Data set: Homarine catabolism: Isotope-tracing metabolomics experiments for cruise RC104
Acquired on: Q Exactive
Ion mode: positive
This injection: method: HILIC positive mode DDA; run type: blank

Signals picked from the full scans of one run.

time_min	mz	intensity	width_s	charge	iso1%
14.65	77.0392	9.8e3	32	-	-
14.65	568.8354	9.4e3	32	-	-
14.65	103.5512	8.9e3	23	-	-
14.65	404.9864	8.5e3	22	-	-
14.67	182.0331	2.1e4	17	-	-
14.67	247.0200	1.4e4	28	-	-
14.67	180.0727	1.3e4	31	-	-
14.67	416.0787	1.3e4	34	-	-
14.67	266.9764	9.2e3	25	-	-
14.67	352.9353	7.7e3	8	-	-
14.67	117.0660	7.4e3	17	-	-
14.70	222.9867	1.1e4	18	-	-
14.70	262.0050	7.0e3	10	-	-
14.72	247.0243	1.9e4	15	-	-
14.72	699.8063	9.2e3	15	-	-
14.74	477.9048	2.0e4	41	-	-
14.74	379.9373	1.7e4	29	-	-
14.74	210.0582	1.4e4	18	-	-
14.74	123.0553	8.1e3	11	-	-
14.74	199.1691	7.7e3	44	-	-
14.74	170.0963	6.5e3	13	-	-
14.77	101.0794	8.2e3	17	-	-
14.77	95.0859	7.5e3	17	-	-
14.77	142.1225	6.1e3	27	-	-
14.79	195.9585	1.6e4	28	-	-
14.79	83.0380	1.2e4	14	-	-
14.79	260.9873	1.1e4	63	-	-
14.79	125.1073	1.1e4	39	-	-
14.79	98.9845	9.2e3	30	-	-
14.79	163.9680	7.5e3	21	-	-
14.79	86.0798	6.7e3	12	-	-
14.81	131.1178	1.8e4	146	-	-
14.81	327.9930	1.1e4	46	-	-
14.81	343.9705	1.0e4	34	-	-
14.81	114.1108	9.0e3	39	-	-
14.83	99.0556	1.1e4	51	-	-
14.83	355.3678	8.0e3	8	-	-
14.83	290.2685	7.8e3	162	-	-
14.86	86.0969	8.3e3	84	-	-
14.86	123.3941	8.1e3	15	-	-
14.86	142.0031	7.8e3	6	-	-
14.86	208.1694	7.6e3	17	-	-
14.86	273.2531	7.4e3	30	-	-
14.86	109.1014	5.6e3	14	-	-
14.88	585.8742	1.3e4	37	-	-
14.88	396.3941	1.1e4	79	-	-
14.88	158.1538	1.0e4	138	-	-
14.88	365.9572	8.0e3	18	-	-
14.88	222.1122	7.0e3	21	-	-
14.88	107.0606	6.6e3	6	-	-
14.90	270.1478	1.4e4	7	-	-
14.90	352.2589	1.1e4	44	-	-
14.90	486.8576	7.4e3	27	-	-
14.90	163.0752	6.8e3	10	-	-
14.93	386.9308	2.0e4	44	-	-
14.93	172.1523	1.4e4	47	-	-
14.93	236.0736	1.3e4	72	-	-
14.93	101.0348	8.6e3	21	-	-
14.93	134.0963	7.5e3	14	-	-
14.93	240.9528	6.8e3	21	-	-
14.93	244.1905	5.4e3	17	-	-
14.95	322.9460	2.6e4	44	-	-
14.95	400.9113	2.3e4	17	-	-
14.95	286.0006	1.4e4	49	-	-
14.95	516.8502	8.4e3	12	-	-
14.95	315.9582	8.2e3	37	-	-
14.95	63.0641	6.7e3	12	-	-
14.95	151.0963	6.5e3	9	-	-
14.95	232.1144	5.3e3	11	-	-
14.97	141.0062	1.8e4	7	-	-
14.97	304.9770	1.6e4	34	-	-
14.97	442.8827	1.5e4	10	-	-
14.97	344.9154	1.1e4	15	-	-
14.97	297.8970	1.0e4	24	-	-
14.97	88.1125	8.7e3	14	-	-
15.00	242.9768	2.4e4	35	-	-
15.00	468.9037	1.3e4	28	-	-
15.00	142.9384	1.3e4	37	-	-
15.00	159.0159	7.8e3	29	-	-
15.00	470.9007	7.3e3	14	-	-
15.00	286.9664	7.0e3	28	-	-
15.00	252.1437	6.8e3	10	-	-
15.00	133.0971	6.2e3	38	-	-
15.00	214.9020	6.2e3	13	-	-
15.00	302.9441	5.5e3	11	-	-
15.00	230.0842	5.2e3	13	-	-
15.02	240.9563	2.1e4	34	-	-
15.02	364.9444	2.0e4	34	-	-
15.02	285.0039	1.5e4	28	-	-
15.02	406.9156	1.2e4	24	-	-
15.02	123.3941	1.2e4	10	-	-
15.02	419.9173	8.8e3	18	-	-
15.02	164.9812	5.2e3	10	-	-
15.05	350.9642	1.8e4	42	-	-
15.05	341.9936	9.9e3	43	-	-
15.05	240.0139	8.8e3	10	-	-
15.05	163.5243	7.8e3	76	-	-
15.05	244.9743	7.1e3	13	-	-
15.05	115.0948	6.9e3	21	-	-
15.05	315.9983	6.9e3	13	-	-
15.05	169.0469	6.8e3	13	-	-
15.05	133.0634	5.8e3	11	-	-
15.05	208.0743	5.2e3	16	-	-
15.07	473.9631	1.6e4	38	-	-
15.07	281.9351	1.0e4	57	-	-
15.07	170.0268	8.9e3	36	-	-
15.07	450.9469	8.6e3	31	-	-
15.07	316.9447	7.8e3	23	-	-
15.07	132.1019	6.6e3	24	-	-
15.07	117.1136	5.4e3	7	-	-
15.09	240.1420	1.1e4	17	-	-
15.09	475.9604	7.5e3	21	-	-
15.09	199.1885	7.2e3	10	-	-
15.11	223.9448	1.4e4	30	-	-
15.11	274.9317	7.3e3	41	-	-
15.14	257.9202	1.4e4	35	-	-
15.14	284.9666	1.2e4	16	-	-
15.14	489.9404	7.8e3	21	-	-
15.14	242.9954	7.3e3	17	-	-
15.14	355.3676	5.8e3	16	-	-
15.16	195.0249	2.2e4	41	-	-
15.16	340.9596	9.0e3	27	-	-
15.16	123.0661	7.3e3	20	-	-
15.16	164.6117	7.1e3	27	-	-
15.18	357.9711	1.4e4	16	-	-
15.18	141.0063	1.1e4	107	-	-
15.18	283.9699	1.1e4	24	-	-
15.18	112.0507	8.9e3	41	-	-
15.18	136.9708	6.7e3	10	-	-
15.21	156.9824	1.8e4	40	-	-
15.21	241.9427	1.5e4	21	-	-
15.21	336.3255	8.9e3	17	-	-
15.21	131.0815	7.4e3	37	-	-
15.21	165.1465	6.8e3	72	-	-
15.21	301.9780	6.7e3	25	-	-
15.21	88.1125	6.5e3	16	-	-
15.21	315.0032	5.5e3	33	-	-
15.23	141.0219	8.3e3	23	-	-
15.23	209.0517	8.1e3	20	-	-
15.23	99.9709	8.0e3	28	-	-
15.23	101.0280	7.5e3	20	-	-
15.23	119.0357	7.5e3	17	-	-
15.23	324.9673	6.1e3	16	-	-
15.23	145.0969	5.8e3	17	-	-
15.26	159.0613	7.3e3	44	-	-
15.26	178.0823	7.1e3	28	-	-
15.28	120.0326	7.5e3	30	-	-
15.28	359.1380	7.2e3	34	-	-
15.31	193.1334	8.1e3	26	-	-
15.31	232.1145	5.9e3	11	-	-
15.33	182.0338	1.0e4	10	-	-
15.33	162.9843	9.5e3	37	-	-
15.33	150.0265	8.1e3	48	-	-
15.33	98.9845	7.2e3	14	-	-
15.33	65.0267	7.2e3	11	-	-
15.33	112.0952	7.0e3	13	-	-
15.33	159.0170	6.1e3	11	-	-
15.35	83.0393	1.1e4	9	-	-
15.35	123.0150	9.7e3	113	-	-
15.35	117.0660	9.5e3	51	-	-
15.35	86.0798	8.5e3	85	-	-
15.35	536.1646	5.5e3	13	-	-
15.35	339.9256	5.2e3	13	-	-
15.38	301.9515	8.2e3	72	-	-
15.38	96.0447	6.9e3	13	-	-
15.38	474.9640	5.8e3	11	-	-
15.38	170.1537	5.5e3	21	-	-
15.40	164.0534	1.7e4	6	-	-
15.40	214.0695	1.0e4	6	-	-
15.40	123.0652	9.9e3	73	-	-
15.40	106.0378	9.3e3	195	-	-
15.40	109.1014	7.5e3	23	-	-
15.40	179.0635	6.3e3	25	-	-
15.40	257.1526	6.0e3	17	-	-
15.42	132.9658	7.6e3	48	-	-
15.42	254.9653	6.5e3	16	-	-
15.42	240.0139	5.7e3	24	-	-
15.45	101.0532	8.3e3	11	-	-
15.45	83.0176	8.0e3	44	-	-
15.45	83.0560	7.2e3	50	-	-
15.45	158.0963	7.0e3	26	-	-
15.45	74.0929	6.4e3	7	-	-
15.47	142.1225	8.1e3	27	-	-
15.47	115.0948	7.2e3	58	-	-
15.50	209.0517	7.5e3	59	-	-
15.50	98.9887	7.0e3	59	-	-
15.50	208.1694	6.5e3	29	-	-
15.50	240.1420	5.6e3	17	-	-
15.52	139.0283	1.1e4	13	-	-
15.52	167.0125	9.5e3	54	-	-
15.52	68.0501	7.2e3	20	-	-
15.52	164.6118	7.2e3	16	-	-
15.52	358.2007	6.9e3	8	-	-
15.54	81.5210	1.4e4	8	-	-
15.54	123.3941	1.1e4	64	-	-
15.54	283.9536	8.9e3	23	-	-
15.54	226.1800	5.2e3	7	-	-
15.56	166.0733	1.2e4	105	-	-
15.56	145.0275	6.0e3	48	-	-
15.56	123.1122	5.4e3	20	-	-
